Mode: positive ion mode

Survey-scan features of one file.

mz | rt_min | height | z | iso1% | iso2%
603.976 | 4.06 | 9.8e3 | - | - | -
602.982 | 4.06 | 9.7e3 | - | - | -
603.182 | 4.06 | 6.8e3 | - | - | -
603.775 | 4.06 | 6.6e3 | - | - | -
749.223 | 4.06 | 4.9e3 | - | - | -
604.374 | 4.06 | 4.1e3 | - | - | -
604.176 | 4.06 | 7.3e3 | - | - | -
658.239 | 4.06 | 6.9e3 | - | - | -
605.167 | 4.06 | 5.0e3 | - | - | -
602.782 | 4.06 | 4.8e3 | - | - | -
613.180 | 4.06 | 4.3e3 | - | - | -
604.767 | 4.06 | 4.0e3 | - | - | -
612.779 | 4.07 | 1.1e4 | - | - | -
612.979 | 4.07 | 9.5e3 | - | - | -
611.787 | 4.07 | 9.0e3 | - | - | -
612.576 | 4.07 | 7.9e3 | - | - | -
611.988 | 4.07 | 7.4e3 | - | - | -
613.772 | 4.07 | 6.6e3 | - | - | -
761.462 | 4.07 | 6.3e3 | 2 | 50 | -
611.586 | 4.07 | 6.0e3 | - | - | -
613.974 | 4.07 | 5.7e3 | - | - | -
604.970 | 4.07 | 5.2e3 | - | - | -
749.469 | 4.07 | 4.6e3 | - | - | -
612.190 | 4.07 | 4.5e3 | - | - | -
613.570 | 4.07 | 4.1e3 | - | - | -
759.978 | 4.07 | 3.5e3 | - | - | -
621.585 | 4.07 | 1.3e4 | - | - | -
620.593 | 4.07 | 1.1e4 | - | - | -
620.795 | 4.07 | 1.1e4 | - | - | -
621.386 | 4.07 | 8.7e3 | - | - | -
622.581 | 4.07 | 7.6e3 | - | - | -
622.777 | 4.07 | 6.1e3 | - | - | -
620.390 | 4.07 | 5.9e3 | - | - | -
621.985 | 4.07 | 5.3e3 | - | - | -
772.475 | 4.07 | 4.8e3 | - | - | -
770.978 | 4.07 | 3.6e3 | 2 | 125 | -
630.388 | 4.08 | 1.2e4 | - | - | -
630.590 | 4.08 | 1.0e4 | - | - | -
629.600 | 4.08 | 9.9e3 | - | - | -
621.787 | 4.08 | 9.5e3 | - | - | -
631.583 | 4.08 | 6.6e3 | - | - | -
629.801 | 4.08 | 6.1e3 | - | - | -
761.591 | 4.08 | 6.1e3 | - | - | -
622.378 | 4.08 | 5.2e3 | - | - | -
783.730 | 4.08 | 5.1e3 | - | - | -
529.155 | 4.08 | 4.9e3 | - | - | -
846.959 | 4.08 | 4.3e3 | 3 | 116 | -
528.496 | 4.08 | 3.5e3 | - | - | -
629.400 | 4.08 | 1.2e4 | - | - | -
638.206 | 4.08 | 1.2e4 | - | - | -
630.190 | 4.08 | 9.4e3 | - | - | -
631.384 | 4.08 | 7.6e3 | - | - | -
629.196 | 4.08 | 7.2e3 | - | - | -
782.243 | 4.08 | 5.8e3 | 2 | 74 | -
630.790 | 4.08 | 5.5e3 | - | - | -
783.475 | 4.08 | 5.4e3 | - | - | -
794.740 | 4.08 | 4.9e3 | - | - | -
794.488 | 4.08 | 4.8e3 | - | - | -
529.326 | 4.08 | 4.4e3 | - | - | -
781.989 | 4.08 | 4.3e3 | - | - | -
534.842 | 4.08 | 3.8e3 | - | - | -
639.195 | 4.09 | 1.4e4 | - | - | -
638.405 | 4.09 | 9.9e3 | - | - | -
639.396 | 4.09 | 9.7e3 | - | - | -
638.994 | 4.09 | 9.0e3 | - | - | -
640.189 | 4.09 | 7.7e3 | - | - | -
638.004 | 4.09 | 7.2e3 | - | - | -
639.596 | 4.09 | 6.6e3 | - | - | -
638.604 | 4.09 | 6.2e3 | - | - | -
793.246 | 4.09 | 6.2e3 | - | - | -
640.388 | 4.09 | 5.8e3 | - | - | -
535.502 | 4.09 | 5.4e3 | 3 | 118 | -
528.330 | 4.09 | 5.4e3 | - | - | -
631.183 | 4.09 | 5.2e3 | - | - | -
793.496 | 4.09 | 5.2e3 | - | - | -
639.989 | 4.09 | 4.7e3 | - | - | -
535.011 | 4.09 | 4.5e3 | - | - | -
536.328 | 4.09 | 3.9e3 | 3 | 140 | -
648.002 | 4.09 | 1.4e4 | - | - | -
647.010 | 4.09 | 1.3e4 | - | - | -
648.201 | 4.09 | 1.2e4 | - | - | -
647.212 | 4.09 | 1.1e4 | - | - | -
647.802 | 4.09 | 9.3e3 | - | - | -
543.005 | 4.09 | 8.4e3 | - | - | -
648.994 | 4.09 | 8.2e3 | - | - | -
543.829 | 4.09 | 6.9e3 | 3 | 52 | -
804.514 | 4.09 | 6.7e3 | - | - | -
648.401 | 4.09 | 6.5e3 | - | - | -
648.795 | 4.09 | 6.5e3 | - | - | -
805.744 | 4.09 | 6.4e3 | - | - | -
649.194 | 4.09 | 6.4e3 | - | - | -
646.808 | 4.09 | 6.4e3 | - | - | -
535.670 | 4.09 | 6.2e3 | - | - | -
647.411 | 4.09 | 6.1e3 | - | - | -
542.838 | 4.09 | 5.9e3 | 3 | 122 | -
543.666 | 4.09 | 5.8e3 | 3 | 95 | -
542.183 | 4.09 | 5.3e3 | - | - | -
540.165 | 4.09 | 4.9e3 | - | - | -
544.661 | 4.09 | 4.8e3 | - | - | -
806.723 | 4.09 | 4.2e3 | - | - | -
804.003 | 4.09 | 4.0e3 | - | - | -
649.394 | 4.09 | 3.8e3 | - | - | -
816.993 | 4.09 | 3.4e3 | - | - | -
656.805 | 4.10 | 1.4e4 | 1 | 63 | -
657.004 | 4.10 | 1.3e4 | 1 | 52 | -
655.813 | 4.10 | 1.2e4 | - | - | -
656.014 | 4.10 | 1.1e4 | - | - | -
656.606 | 4.10 | 9.9e3 | - | - | -
550.175 | 4.10 | 8.8e3 | 3 | 106 | -
805.484 | 4.10 | 7.4e3 | 2 | 62 | -
549.523 | 4.10 | 6.4e3 | - | - | -
549.686 | 4.10 | 6.4e3 | - | - | -
804.253 | 4.10 | 6.1e3 | 2 | 101 | -
657.601 | 4.10 | 5.9e3 | - | - | -
656.216 | 4.10 | 5.6e3 | - | - | -
817.736 | 4.10 | 3.7e3 | - | - | -
665.611 | 4.10 | 1.6e4 | - | - | -
557.680 | 4.10 | 1.4e4 | 3 | 51 | -
664.620 | 4.10 | 1.3e4 | - | - | -
557.849 | 4.10 | 1.0e4 | - | - | -
664.821 | 4.10 | 1.0e4 | - | - | -
550.344 | 4.10 | 1.0e4 | 3 | 59 | -
665.413 | 4.10 | 9.0e3 | - | - | -
666.604 | 4.10 | 8.5e3 | - | - | -
557.027 | 4.10 | 8.5e3 | - | - | -
551.171 | 4.10 | 7.9e3 | - | - | -
558.341 | 4.10 | 7.1e3 | 3 | 121 | -
664.419 | 4.10 | 6.8e3 | - | - | -
815.509 | 4.10 | 6.6e3 | - | - | -
554.842 | 4.10 | 5.6e3 | - | - | -
827.750 | 4.10 | 5.3e3 | - | - | -
556.687 | 4.10 | 4.9e3 | 2 | 105 | -
547.504 | 4.10 | 4.7e3 | - | - | -
815.761 | 4.10 | 4.5e3 | 2 | 87 | -
552.000 | 4.10 | 4.4e3 | - | - | -
558.184 | 4.10 | 4.2e3 | - | - | -
665.221 | 4.10 | 4.0e3 | - | - | -
552.167 | 4.10 | 3.9e3 | - | - | -
547.336 | 4.10 | 3.4e3 | 3 | 136 | -
673.425 | 4.11 | 1.3e4 | - | - | -
665.813 | 4.11 | 1.3e4 | - | - | -
558.508 | 4.11 | 9.8e3 | - | - | -
666.804 | 4.11 | 8.2e3 | - | - | -
675.406 | 4.11 | 8.1e3 | - | - | -
674.819 | 4.11 | 7.1e3 | - | - | -
556.854 | 4.11 | 7.1e3 | 3 | 72 | -
826.262 | 4.11 | 6.9e3 | 1 | 60 | -
666.012 | 4.11 | 6.7e3 | - | - | -
665.020 | 4.11 | 6.4e3 | - | - | -
837.274 | 4.11 | 6.1e3 | 2 | 73 | -
826.512 | 4.11 | 5.8e3 | - | - | -
827.512 | 4.11 | 5.2e3 | 2 | 69 | -
666.404 | 4.11 | 5.0e3 | - | - | -
559.166 | 4.11 | 4.8e3 | 2 | 64 | -
558.843 | 4.11 | 4.5e3 | - | - | -
554.021 | 4.11 | 4.2e3 | - | - | -
566.842 | 4.11 | 3.8e3 | - | - | -
703.575 | 4.11 | 3.8e3 | - | - | -
675.808 | 4.11 | 3.6e3 | - | - | -
674.415 | 4.12 | 1.5e4 | - | - | -
565.023 | 4.12 | 1.5e4 | 3 | 58 | -
572.188 | 4.12 | 1.4e4 | 3 | 103 | -
674.617 | 4.12 | 1.3e4 | - | - | -
673.625 | 4.12 | 1.2e4 | - | - | -
565.849 | 4.12 | 1.0e4 | 3 | 67 | -
564.850 | 4.12 | 1.0e4 | 3 | 137 | -
564.193 | 4.12 | 1.0e4 | 3 | 70 | -
565.681 | 4.12 | 9.0e3 | 2 | 79 | -
675.612 | 4.12 | 8.5e3 | - | - | -
683.622 | 4.12 | 7.9e3 | - | - | -
673.226 | 4.12 | 7.1e3 | - | - | -
562.179 | 4.12 | 7.1e3 | 1 | 46 | -
837.521 | 4.12 | 6.8e3 | - | - | -
569.686 | 4.12 | 6.7e3 | - | - | -
673.826 | 4.12 | 6.6e3 | - | - | -
848.531 | 4.12 | 6.5e3 | - | - | -
564.029 | 4.12 | 6.3e3 | 3 | 112 | -
682.631 | 4.12 | 6.1e3 | - | - | -
838.509 | 4.12 | 5.7e3 | 2 | 54 | -
849.769 | 4.12 | 5.7e3 | - | - | -
569.518 | 4.12 | 5.7e3 | - | - | -
838.762 | 4.12 | 5.6e3 | - | - | -
562.013 | 4.12 | 4.8e3 | 3 | 89 | -
554.670 | 4.12 | 4.5e3 | 3 | 89 | -
674.021 | 4.12 | 4.0e3 | - | - | -
572.354 | 4.12 | 1.7e4 | - | - | -
573.186 | 4.12 | 1.5e4 | - | - | -
683.221 | 4.12 | 1.4e4 | - | - | -
571.531 | 4.12 | 1.2e4 | - | - | -
580.520 | 4.12 | 1.2e4 | 3 | 54 | -
683.422 | 4.12 | 1.1e4 | - | - | -
571.698 | 4.12 | 1.1e4 | - | - | -
682.227 | 4.12 | 1.1e4 | - | - | -
682.431 | 4.12 | 1.1e4 | - | - | -
674.214 | 4.12 | 9.8e3 | 1 | 61 | -
683.020 | 4.12 | 9.5e3 | - | - | -
565.842 | 4.12 | 9.3e3 | 3 | 76 | -
684.212 | 4.12 | 7.9e3 | - | - | -
684.416 | 4.12 | 6.8e3 | - | - | -
573.519 | 4.12 | 6.8e3 | - | - | -
682.028 | 4.12 | 6.7e3 | - | - | -
848.279 | 4.12 | 6.4e3 | 2 | 70 | -
849.511 | 4.12 | 5.5e3 | 2 | 64 | -
581.348 | 4.12 | 5.5e3 | 3 | 71 | -
571.364 | 4.12 | 5.3e3 | 2 | 102 | -
573.681 | 4.12 | 5.1e3 | 3 | 134 | -
810.592 | 4.12 | 4.7e3 | - | - | -
583.362 | 4.12 | 4.4e3 | - | - | -
572.036 | 4.12 | 4.1e3 | - | - | -
570.176 | 4.12 | 3.8e3 | - | - | -
579.693 | 4.13 | 1.9e4 | 3 | 56 | -
579.863 | 4.13 | 1.5e4 | 2 | 45 | -
580.686 | 4.13 | 1.3e4 | 1 | 29 | 30
692.026 | 4.13 | 1.3e4 | - | - | -
691.035 | 4.13 | 1.2e4 | - | - | -
587.689 | 4.13 | 1.2e4 | 3 | 106 | -
699.841 | 4.13 | 1.2e4 | - | - | -
692.227 | 4.13 | 1.1e4 | - | - | -
691.235 | 4.13 | 1.1e4 | - | - | -
578.872 | 4.13 | 1.1e4 | 3 | 66 | -
693.019 | 4.13 | 9.0e3 | - | - | -
691.826 | 4.13 | 8.4e3 | 1 | 59 | -
572.687 | 4.13 | 8.3e3 | 3 | 115 | -
692.427 | 4.13 | 7.9e3 | - | - | -
859.543 | 4.13 | 7.8e3 | - | - | -
859.280 | 4.13 | 7.4e3 | - | - | -
700.241 | 4.13 | 7.2e3 | - | - | -
693.222 | 4.13 | 7.1e3 | - | - | -
578.698 | 4.13 | 6.9e3 | 3 | 170 | -
576.035 | 4.13 | 6.6e3 | - | - | -
690.834 | 4.13 | 6.1e3 | - | - | -
860.523 | 4.13 | 6.0e3 | 2 | 66 | -
691.438 | 4.13 | 6.0e3 | - | - | -
576.856 | 4.13 | 6.0e3 | 3 | 80 | -
580.192 | 4.13 | 5.9e3 | - | - | -
577.023 | 4.13 | 5.4e3 | - | - | -
296.118 | 4.13 | 4.6e3 | - | - | -
575.184 | 4.13 | 4.3e3 | - | - | -
581.515 | 4.13 | 4.2e3 | - | - | -
860.273 | 4.13 | 3.9e3 | - | - | -
693.420 | 4.13 | 3.8e3 | - | - | -
788.615 | 4.13 | 3.5e3 | - | - | -
587.033 | 4.13 | 1.9e4 | - | - | -
587.858 | 4.13 | 1.3e4 | 3 | 70 | -
586.203 | 4.13 | 1.2e4 | 3 | 76 | -
700.830 | 4.13 | 1.2e4 | 1 | 67 | -
701.029 | 4.13 | 1.1e4 | - | - | -
700.040 | 4.13 | 1.0e4 | - | - | -
587.366 | 4.13 | 9.4e3 | - | - | -
586.042 | 4.13 | 8.5e3 | 3 | 120 | -
700.632 | 4.13 | 8.4e3 | - | - | -
584.191 | 4.13 | 8.2e3 | 1 | 59 | -
588.686 | 4.13 | 7.7e3 | 1 | 51 | -
702.022 | 4.13 | 7.3e3 | - | - | -
870.539 | 4.13 | 6.2e3 | - | - | -
583.540 | 4.13 | 5.9e3 | - | - | -
701.626 | 4.13 | 5.9e3 | - | - | -
699.638 | 4.13 | 5.6e3 | - | - | -
871.529 | 4.13 | 5.6e3 | - | - | -
586.697 | 4.13 | 5.3e3 | - | - | -
871.776 | 4.13 | 5.2e3 | - | - | -
584.361 | 4.13 | 4.7e3 | - | - | -
299.111 | 4.13 | 3.6e3 | - | - | -
594.371 | 4.14 | 1.9e4 | 3 | 69 | -
594.204 | 4.14 | 1.6e4 | 3 | 103 | -
595.198 | 4.14 | 1.5e4 | 2 | 39 | -
593.547 | 4.14 | 1.4e4 | 2 | 43 | -
593.712 | 4.14 | 1.3e4 | - | - | -
586.865 | 4.14 | 1.1e4 | 3 | 152 | -
709.635 | 4.14 | 1.1e4 | 1 | 64 | -
709.838 | 4.14 | 1.1e4 | - | - | -
708.646 | 4.14 | 1.1e4 | - | - | -
708.846 | 4.14 | 9.8e3 | - | - | -
709.437 | 4.14 | 8.1e3 | 1 | 57 | -
710.036 | 4.14 | 7.2e3 | 1 | 53 | -
590.704 | 4.14 | 7.2e3 | - | - | -
595.532 | 4.14 | 7.0e3 | 2 | 81 | -
882.536 | 4.14 | 6.3e3 | 2 | 58 | -
710.832 | 4.14 | 6.0e3 | - | - | -
881.545 | 4.14 | 5.8e3 | - | - | -
709.045 | 4.14 | 5.7e3 | - | - | -
708.445 | 4.14 | 5.6e3 | - | - | -
881.300 | 4.14 | 5.3e3 | 2 | 76 | -
591.047 | 4.14 | 4.9e3 | - | - | -
591.359 | 4.14 | 4.7e3 | 3 | 155 | -
601.707 | 4.14 | 2.2e4 | 2 | 38 | -
601.054 | 4.14 | 1.4e4 | - | - | -
602.041 | 4.14 | 1.2e4 | - | - | -
601.540 | 4.14 | 1.2e4 | 3 | 156 | -
600.882 | 4.14 | 1.1e4 | 3 | 84 | -
718.439 | 4.14 | 1.1e4 | 1 | 61 | -
718.643 | 4.14 | 1.1e4 | - | - | -
717.447 | 4.14 | 9.8e3 | - | - | -
717.653 | 4.14 | 9.0e3 | - | - | -
602.368 | 4.14 | 8.3e3 | 3 | 177 | -
726.253 | 4.14 | 8.2e3 | - | - | -
718.246 | 4.14 | 7.6e3 | - | - | -
719.637 | 4.14 | 7.5e3 | - | - | -
600.714 | 4.14 | 7.4e3 | - | - | -
718.847 | 4.14 | 7.1e3 | - | - | -
717.850 | 4.14 | 6.7e3 | - | - | -
603.198 | 4.14 | 6.7e3 | 3 | 82 | -
727.646 | 4.14 | 6.5e3 | - | - | -
596.193 | 4.14 | 6.3e3 | - | - | -
598.865 | 4.14 | 5.9e3 | 3 | 89 | -
598.700 | 4.14 | 5.5e3 | 2 | 96 | -
609.556 | 4.14 | 5.3e3 | - | - | -
593.376 | 4.14 | 5.3e3 | 2 | 109 | -
892.301 | 4.14 | 5.2e3 | 1 | 90 | -
605.708 | 4.14 | 5.1e3 | 3 | 66 | -
603.362 | 4.14 | 4.9e3 | 3 | 101 | -
605.205 | 4.14 | 4.2e3 | 3 | 148 | -
609.046 | 4.15 | 2.3e4 | - | - | -
608.218 | 4.15 | 1.4e4 | 3 | 66 | -
609.873 | 4.15 | 1.3e4 | 3 | 82 | -
602.533 | 4.15 | 1.2e4 | 1 | 45 | -
608.878 | 4.15 | 1.2e4 | 3 | 158 | -
609.380 | 4.15 | 1.1e4 | 3 | 104 | -
727.448 | 4.15 | 9.9e3 | - | - | -
727.247 | 4.15 | 9.2e3 | - | - | -
726.453 | 4.15 | 8.4e3 | - | - | -
255.945 | 4.15 | 7.4e3 | - | - | -
606.208 | 4.15 | 7.3e3 | - | - | -
608.056 | 4.15 | 7.3e3 | 3 | 133 | -
612.710 | 4.15 | 7.0e3 | - | - | -
727.048 | 4.15 | 6.8e3 | 1 | 51 | -
610.702 | 4.15 | 6.8e3 | - | - | -
728.240 | 4.15 | 6.5e3 | - | - | -
903.312 | 4.15 | 6.5e3 | - | - | -
728.441 | 4.15 | 5.9e3 | - | - | -
726.657 | 4.15 | 5.2e3 | - | - | -
893.548 | 4.15 | 5.2e3 | 2 | 70 | -
903.562 | 4.15 | 5.2e3 | - | - | -
726.055 | 4.15 | 4.7e3 | - | - | -
613.057 | 4.15 | 4.4e3 | - | - | -
531.609 | 4.15 | 4.0e3 | - | - | -
613.356 | 4.15 | 4.0e3 | - | - | -
615.387 | 4.15 | 3.9e3 | - | - | -
620.360 | 4.15 | 3.5e3 | - | - | -
616.382 | 4.15 | 1.7e4 | 3 | 78 | -
617.213 | 4.15 | 1.4e4 | - | - | -
616.218 | 4.15 | 1.4e4 | 3 | 124 | -
615.562 | 4.15 | 1.4e4 | 2 | 44 | -
623.064 | 4.15 | 1.3e4 | - | - | -
615.730 | 4.15 | 1.3e4 | - | - | -
736.253 | 4.15 | 9.1e3 | - | - | -
736.052 | 4.15 | 8.4e3 | 1 | 69 | -
735.263 | 4.15 | 8.0e3 | - | - | -
735.061 | 4.15 | 7.9e3 | - | - | -
613.710 | 4.15 | 7.0e3 | - | - | -
743.868 | 4.15 | 6.8e3 | - | - | -
735.852 | 4.15 | 6.2e3 | - | - | -
736.451 | 4.15 | 5.9e3 | 1 | 52 | -
915.553 | 4.15 | 5.2e3 | - | - | -
914.567 | 4.15 | 4.7e3 | - | - | -
735.459 | 4.15 | 4.7e3 | - | - | -
904.791 | 4.15 | 4.4e3 | - | - | -
619.207 | 4.15 | 4.0e3 | - | - | -
537.195 | 4.15 | 3.4e3 | - | - | -
623.718 | 4.16 | 1.8e4 | 2 | 43 | -
623.554 | 4.16 | 1.1e4 | 3 | 132 | -
622.895 | 4.16 | 1.0e4 | 3 | 90 | -
630.399 | 4.16 | 9.8e3 | - | - | -
744.859 | 4.16 | 8.0e3 | - | - | -
617.043 | 4.16 | 7.9e3 | 3 | 131 | -
745.057 | 4.16 | 7.5e3 | 1 | 58 | -
753.869 | 4.16 | 7.3e3 | - | - | -
624.382 | 4.16 | 7.0e3 | 3 | 166 | -
744.065 | 4.16 | 6.3e3 | - | - | -
618.037 | 4.16 | 6.1e3 | - | - | -
745.851 | 4.16 | 5.6e3 | - | - | -
752.665 | 4.16 | 5.5e3 | - | - | -
628.221 | 4.16 | 5.2e3 | - | - | -
753.462 | 4.16 | 5.1e3 | - | - | -
745.260 | 4.16 | 4.8e3 | - | - | -
625.709 | 4.16 | 4.6e3 | - | - | -
744.660 | 4.16 | 4.5e3 | - | - | -
925.316 | 4.16 | 4.1e3 | - | - | -
617.874 | 4.16 | 4.1e3 | - | - | -
925.571 | 4.16 | 4.0e3 | - | - | -
627.718 | 4.16 | 3.9e3 | - | - | -
926.818 | 4.16 | 3.6e3 | - | - | -
631.223 | 4.16 | 1.5e4 | 2 | 52 | -
630.232 | 4.16 | 1.0e4 | 3 | 67 | -
632.051 | 4.16 | 8.9e3 | - | - | -
639.388 | 4.16 | 8.7e3 | - | - | -
622.726 | 4.16 | 6.7e3 | - | - | -
752.871 | 4.16 | 6.5e3 | - | - | -
753.667 | 4.16 | 6.0e3 | - | - | -
753.072 | 4.16 | 5.7e3 | 1 | 71 | -
620.718 | 4.16 | 5.3e3 | 2 | 123 | -
550.621 | 4.16 | 5.1e3 | - | - | -
630.729 | 4.16 | 4.9e3 | - | - | -
544.192 | 4.16 | 4.5e3 | - | - | -
937.819 | 4.16 | 4.2e3 | - | - | -
936.580 | 4.16 | 4.0e3 | - | - | -
638.563 | 4.17 | 1.2e4 | 1 | 42 | -
638.396 | 4.17 | 1.1e4 | 3 | 85 | -
639.224 | 4.17 | 9.8e3 | 2 | 51 | -
637.736 | 4.17 | 9.0e3 | 2 | 105 | -
